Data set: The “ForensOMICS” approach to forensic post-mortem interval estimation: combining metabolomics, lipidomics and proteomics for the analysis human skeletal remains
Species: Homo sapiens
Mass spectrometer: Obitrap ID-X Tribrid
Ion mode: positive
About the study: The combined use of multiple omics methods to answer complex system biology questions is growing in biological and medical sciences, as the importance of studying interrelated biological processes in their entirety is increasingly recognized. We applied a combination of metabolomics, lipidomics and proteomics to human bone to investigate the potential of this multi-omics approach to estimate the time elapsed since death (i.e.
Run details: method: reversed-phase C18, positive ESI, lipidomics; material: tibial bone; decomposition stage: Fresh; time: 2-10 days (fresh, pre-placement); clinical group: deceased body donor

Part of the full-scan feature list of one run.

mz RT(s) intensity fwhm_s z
822.6470 470 4.9e6 19 1
752.6054 472 8.4e6 8 1
936.7516 473 3.5e7 23 1
941.7076 474 3.9e6 24 1
709.5167 475 7.0e7 7 1
736.5449 475 4.8e6 8 -
810.6470 476 5.4e6 15 1
720.5919 476 4.6e6 6 1
663.4558 477 2.6e8 6 1
680.4820 477 1.7e8 6 1
708.5134 477 1.5e8 7 -
634.5422 477 5.3e6 7 1
746.6077 480 7.4e6 7 1
962.7673 481 4.7e7 15 1
967.7230 481 5.4e6 15 -
990.7984 481 1.6e7 10 1
698.5586 481 4.1e6 5 1
798.6472 482 6.8e6 7 1
892.7248 484 7.0e6 15 -
724.5743 484 5.2e6 10 1
540.5365 484 3.9e6 4 1
947.7755 487 2.2e7 19 -
975.8065 488 7.8e6 15 -
912.7511 490 1.3e7 14 1
893.7272 491 5.1e6 27 -
968.7342 491 3.9e6 22 -
946.7716 492 3.5e7 20 -
974.8027 492 1.3e7 15 -
972.7871 492 9.8e6 18 -
750.5894 492 4.3e6 5 1
762.6023 492 8.8e6 5 1
550.6300 495 5.4e6 6 1
752.6048 495 4.3e6 10 1
788.6183 496 2.3e7 5 1
820.6676 496 5.7e6 20 1
759.6395 497 3.3e7 5 1
918.7407 497 2.1e7 19 1
945.7599 497 1.3e7 12 -
794.6518 497 6.8e6 15 1
792.6366 497 6.0e6 5 1
877.7312 497 4.5e6 21 -
944.7566 499 2.1e7 12 -
973.7906 499 5.7e6 19 -
818.6524 499 4.8e6 11 1
890.7094 499 4.7e6 9 1
811.6707 500 3.5e7 6 1
740.6057 502 7.0e6 5 1
728.6052 502 5.5e6 5 1
785.6551 503 2.2e7 5 1
825.6660 503 7.1e6 5 -
969.7403 503 6.5e6 10 1
964.7829 503 5.4e7 11 1
938.7672 503 4.9e7 11 1
992.8138 503 1.4e7 14 1
836.6625 503 6.2e6 6 1
916.7252 503 5.7e6 18 1
943.7279 503 3.8e6 18 -
726.6262 503 3.8e6 5 1
766.6208 504 7.5e6 9 1
928.7610 504 5.1e6 8 1
942.7403 508 4.7e6 11 -
728.6054 509 8.1e6 5 1
742.6211 509 3.8e6 6 1
726.6265 511 8.0e6 5 1
781.6715 511 5.3e6 5 -
754.6212 512 4.8e7 5 1
948.7871 512 3.8e7 27 1
764.6418 512 1.4e7 5 1
824.6630 512 1.3e7 5 -
782.6485 512 1.2e7 7 1
976.8177 512 8.9e6 25 1
809.6999 512 7.1e6 3 1
768.6361 512 6.1e6 10 1
954.7599 512 6.0e6 29 -
853.7300 512 5.9e6 12 -
792.6365 512 5.7e6 5 1
611.5456 512 5.2e6 9 1
953.7452 512 3.8e6 42 -
752.6418 513 8.8e6 8 1
850.6780 513 8.5e6 5 1
780.6369 513 5.0e7 9 1
610.5423 513 1.2e7 10 -
808.6669 513 1.2e7 12 1
790.6576 513 6.3e6 6 -
807.6861 513 3.9e6 5 -
854.7332 513 3.8e6 10 -
548.5421 515 4.1e6 5 1
566.5523 516 6.7e6 5 1
826.6769 516 5.3e6 8 1
636.5581 517 2.8e7 6 1
879.7466 517 6.3e6 23 -
799.6709 517 8.2e6 5 1
980.7765 517 4.2e6 37 -
838.6781 519 1.6e7 8 1
896.7552 520 1.7e7 8 1
864.6937 520 1.0e7 7 1
773.6551 520 6.2e6 5 1
870.7363 520 3.8e6 9 1
806.6523 521 2.1e7 6 1
764.6417 522 1.5e7 5 1
809.7000 522 5.8e6 4 1
940.7824 522 3.8e7 11 1
922.7711 522 3.7e7 29 1
920.7562 522 2.9e7 28 1
924.7854 522 2.0e7 22 -
968.8116 522 1.4e7 11 1
936.7507 522 1.3e7 28 1
967.8013 522 1.2e7 17 -
894.7399 522 1.1e7 35 1
910.7342 522 5.5e6 24 1
866.7074 522 5.3e6 20 -
994.8284 522 4.4e6 15 1
834.6835 522 4.3e6 18 -
790.6572 523 1.0e7 7 1
934.7349 523 4.5e6 40 1
835.7157 523 3.9e6 4 1
726.5896 525 1.1e7 5 1
852.6929 526 4.3e6 15 -
796.6672 526 1.4e7 6 1
974.8028 526 8.9e6 27 1
960.7511 526 4.2e6 38 -
752.6050 527 1.2e7 5 1
946.7716 528 2.6e7 27 1
754.6199 528 1.2e7 5 1
918.7405 529 1.7e7 19 1
820.6679 529 1.6e7 5 1
925.7903 529 1.1e7 22 1
963.7700 529 6.8e6 40 -
847.6864 531 5.7e6 6 -
739.6297 533 6.2e6 8 -
738.6263 534 1.3e7 10 -
740.6396 535 3.9e6 7 1
764.6416 535 1.7e7 11 1
822.6824 535 1.4e7 14 1
768.6363 535 1.4e7 4 1
850.7128 535 9.2e6 18 1
892.7246 536 5.9e6 26 -
848.6982 537 1.2e7 16 1
813.6860 537 1.0e8 6 1
820.6676 537 1.1e7 5 1
944.7560 539 1.4e7 20 1
846.6830 539 7.9e6 6 -
787.6705 541 7.8e7 5 1
770.6509 542 1.2e7 5 1
818.6880 542 4.2e6 20 1
768.6365 543 1.8e7 5 1
756.6363 543 1.5e7 5 1
876.7293 543 9.9e6 18 1
754.6572 543 2.1e7 5 -
797.6706 543 6.7e6 12 -
881.7616 543 6.7e6 10 1
740.6413 543 4.6e6 6 1
782.6874 543 4.4e6 2 1
782.6523 545 1.1e8 6 1
794.6519 545 1.6e7 6 1
811.6850 545 9.3e6 13 1
940.7817 547 1.8e7 19 1
902.7455 547 8.4e6 24 1
898.7698 547 7.9e6 7 1
874.7145 547 7.3e6 20 1
928.7611 547 4.1e6 25 -
577.5205 547 5.0e6 3 1
929.7464 548 6.3e6 6 1
738.6267 548 4.8e6 11 1
924.7870 548 5.4e7 7 1
612.5577 548 1.2e7 5 1
771.6554 548 6.3e6 5 -
603.5364 550 5.5e6 6 1
955.7609 550 4.1e6 16 1
638.5738 551 2.6e7 6 1
755.6610 551 9.4e6 5 -
787.6076 551 5.6e6 5 1
808.6682 552 8.1e7 6 1
780.6732 552 1.7e7 6 1
840.6935 552 4.7e6 7 1
813.6232 552 3.8e6 6 1
836.6989 553 1.2e7 7 1
968.8102 555 8.2e6 18 1
868.7239 555 4.5e6 18 -
776.6423 555 5.3e6 4 1
802.6575 556 3.9e6 5 1
950.8027 557 4.7e7 16 1
964.7821 557 1.8e7 27 -
938.7663 557 1.7e7 25 1
978.8332 557 6.4e6 15 1
830.6889 557 5.0e6 9 -
834.6835 557 4.0e6 15 1
801.6863 560 2.0e7 5 1
965.7861 560 1.0e7 23 -
900.7302 560 4.4e6 19 1
646.6152 561 6.9e6 5 1
778.6573 561 6.2e6 14 1
752.6419 561 4.6e6 11 1
824.6989 562 1.0e7 11 1
804.6729 566 6.4e6 9 1
954.7960 566 3.9e6 8 1
806.6880 566 3.9e6 31 1
850.7142 568 2.9e7 12 1
980.8142 568 5.7e6 19 1
792.6730 569 2.9e7 10 1
878.7439 569 2.8e7 16 1
820.7034 569 1.3e7 10 1
818.6886 569 1.0e7 11 1
846.7200 569 5.0e6 5 1
808.7036 569 4.9e6 10 1
926.7459 569 3.8e6 12 -
766.6574 569 2.6e7 10 1
794.6863 569 1.4e7 10 1
972.7866 569 6.1e6 33 1
876.7301 572 3.9e7 12 1
904.7605 574 3.9e7 17 1
834.7192 574 7.6e6 20 -
938.8040 574 5.2e6 15 1
902.7461 576 3.4e7 15 1
835.7231 576 4.0e6 19 -
815.7021 579 7.2e7 6 1
784.6682 579 5.6e6 5 1
930.7762 579 2.6e7 19 1
964.8200 579 7.6e6 14 1
990.8356 579 4.6e6 13 -
928.7619 581 2.5e7 13 1
810.6838 581 1.8e7 5 1
958.8071 581 6.5e6 20 -
956.7931 581 6.4e6 14 1
926.8010 581 5.0e6 7 1
952.8177 582 1.1e7 15 1
860.7350 584 1.1e7 16 1
912.7652 586 4.8e6 14 1
833.7077 586 4.5e6 10 -
826.7139 587 4.7e6 13 -
890.7464 588 5.2e6 11 1
640.5894 588 3.8e6 4 1
982.8295 591 1.5e7 14 1
886.7505 591 9.7e6 16 1
858.7197 591 9.2e6 10 1
832.7043 591 7.3e6 12 -
938.7651 591 7.1e6 5 1
1008.8456 591 9.2e6 16 1
1010.8573 591 7.4e6 9 1
911.7337 591 5.4e6 15 -
884.7355 591 3.9e6 14 1
852.7301 593 3.0e7 16 1
648.6309 593 2.8e7 5 1
630.6203 593 8.1e6 5 1
622.6151 596 1.7e7 5 1
604.6045 596 6.5e6 5 1
878.7461 598 8.7e7 13 1
906.7746 600 8.4e7 18 -
837.7385 600 6.2e6 15 -
909.7168 602 4.4e6 15 -
827.7145 603 5.5e6 15 1
904.7619 604 1.7e8 12 1
794.6888 604 3.8e6 9 1
930.7775 604 1.3e8 10 1
932.7905 604 8.8e7 13 1
862.7508 604 2.8e7 16 1
958.8083 604 2.5e7 10 1
966.8350 604 2.1e7 12 1
836.7348 604 1.1e7 16 -
834.7201 604 7.6e6 21 1
992.8508 605 1.8e7 13 1
888.7667 611 5.6e7 14 1
914.7824 611 3.8e7 13 1
916.7950 611 2.1e7 12 -
942.8133 611 9.5e6 10 1
869.7248 611 8.7e6 15 1
843.7091 611 7.0e6 8 1
892.7625 612 1.2e7 9 1
920.7911 612 5.6e6 10 1
956.7926 612 3.9e6 18 1
636.6312 613 6.8e6 5 1
918.7785 614 7.2e6 10 1
882.7701 618 1.8e7 11 -
854.7454 618 1.7e7 9 -
860.7357 618 1.7e7 17 1
940.7962 618 4.4e6 14 1
885.7175 618 3.9e6 10 -
880.7619 620 8.1e7 11 1
886.7514 623 2.4e7 13 1
912.7663 625 1.1e7 11 1
911.7323 625 7.1e6 14 -
906.7774 626 2.6e8 13 1
932.7929 627 2.4e8 11 1
960.8240 627 3.3e7 13 1
864.7659 627 3.2e7 14 1
829.7296 627 5.2e6 8 1
838.7502 627 4.9e6 17 1
937.7480 627 5.9e6 13 -
632.6360 629 6.5e6 5 1
650.6466 629 2.0e7 5 1
890.7821 632 8.4e7 15 1
862.7513 632 2.0e7 14 -
855.7455 632 1.6e7 12 1
994.8658 632 5.0e6 10 1
938.7515 632 3.8e6 12 -
736.6474 633 6.8e6 8 1
863.7547 634 1.2e7 13 -
894.7785 634 5.7e6 10 1
836.7356 635 7.9e6 8 1
916.7979 637 7.0e7 13 1
762.6628 637 5.4e6 9 1
944.8286 637 1.5e7 12 1
871.7405 637 1.4e7 9 1
920.7936 637 6.9e6 10 1
897.7554 638 8.1e6 18 1
908.7930 644 1.2e8 12 1
883.7797 644 1.1e7 14 -
913.7484 644 5.0e6 11 -
936.8199 644 4.2e7 13 1
934.8085 646 9.5e7 14 1
888.7670 646 4.4e7 18 1
915.7857 646 2.2e7 12 -
884.7821 646 4.2e6 19 -
914.7824 648 3.2e7 12 -
942.8133 649 1.2e7 16 1
962.8392 651 3.0e7 14 1
960.8241 651 1.1e7 14 1
939.7641 651 5.6e6 15 1
857.7612 654 6.5e6 10 1
892.7977 654 5.5e7 10 1
866.7804 654 7.0e6 22 1
918.8134 655 5.5e7 17 1
946.8443 655 1.8e7 12 1
868.7623 660 5.0e6 5 1
738.6632 660 1.9e7 6 1
766.6905 660 8.4e6 6 1
922.8099 660 3.8e6 7 1
764.6786 662 2.7e7 8 1
864.7670 662 2.4e7 6 1
891.7862 662 2.1e7 20 -
792.7073 662 1.1e7 8 1
838.7511 662 4.2e6 5 1
790.6942 662 2.0e7 10 1
890.7828 664 3.3e7 20 -
819.7277 664 4.4e6 12 1
818.7229 666 9.3e6 12 -
816.7098 668 2.1e7 9 1
944.8297 668 1.5e7 24 -
844.7394 669 7.3e6 10 1
936.8247 671 2.2e7 9 1
842.7251 671 1.2e7 10 1
964.8555 671 1.0e7 10 1
945.8330 671 9.3e6 23 -
910.8087 671 5.9e6 10 -
870.7547 671 5.5e6 11 1
868.7410 673 5.6e6 9 1
894.7567 677 5.3e6 6 1
948.8605 682 6.7e6 12 1
884.7357 685 5.5e6 8 1
740.6787 687 8.1e6 6 1
766.6940 688 4.2e7 6 1
910.7515 689 5.8e6 8 1
920.8273 689 2.3e7 4 1
946.8450 689 1.3e7 6 1
792.7096 690 9.2e7 5 1
892.7980 690 4.1e7 4 1
918.8138 690 3.1e7 5 1
866.7821 690 4.4e6 4 1
818.7250 690 1.2e8 7 1
846.7530 693 3.7e7 10 1
873.7739 695 1.7e7 9 1
844.7408 696 9.5e7 9 1
526.4334 696 7.9e6 5 1
570.4595 696 7.1e6 5 1
614.4859 696 6.5e6 5 1
482.4073 696 5.7e6 8 1
658.5125 696 5.4e6 5 1
556.4438 696 4.7e6 5 1
702.5386 696 4.1e6 7 1
512.4176 696 4.0e6 8 1
600.4702 696 3.8e6 6 1
870.7566 699 1.1e8 8 1
896.7722 699 6.9e7 5 1
898.7850 699 4.4e7 5 1
924.8023 699 2.2e7 5 1
780.7097 701 5.4e6 6 1
832.7411 705 1.6e7 6 1
806.7254 705 1.0e7 8 1
860.7703 705 9.1e6 6 -
886.7511 705 8.8e6 5 1
914.7806 705 5.8e6 5 1
912.7669 706 7.2e6 5 1
858.7564 708 1.5e7 8 1
886.7874 708 7.6e6 6 1
861.7749 708 5.3e6 6 -
884.7722 711 4.1e6 8 1
818.7255 712 6.8e6 2 1
897.7753 713 1.3e7 6 -
950.8181 713 6.6e6 4 1
922.7879 713 1.5e7 5 1
820.7408 716 3.4e8 6 1
794.7253 716 1.5e8 3 1
849.7714 716 3.8e7 7 1
768.7097 716 1.7e7 3 1
825.6959 716 6.5e6 6 1
920.8293 716 5.0e6 5 1
846.7560 719 4.1e8 6 1
875.7867 719 3.3e7 11 1
851.7111 719 5.3e6 7 1
870.7555 721 4.5e6 3 1
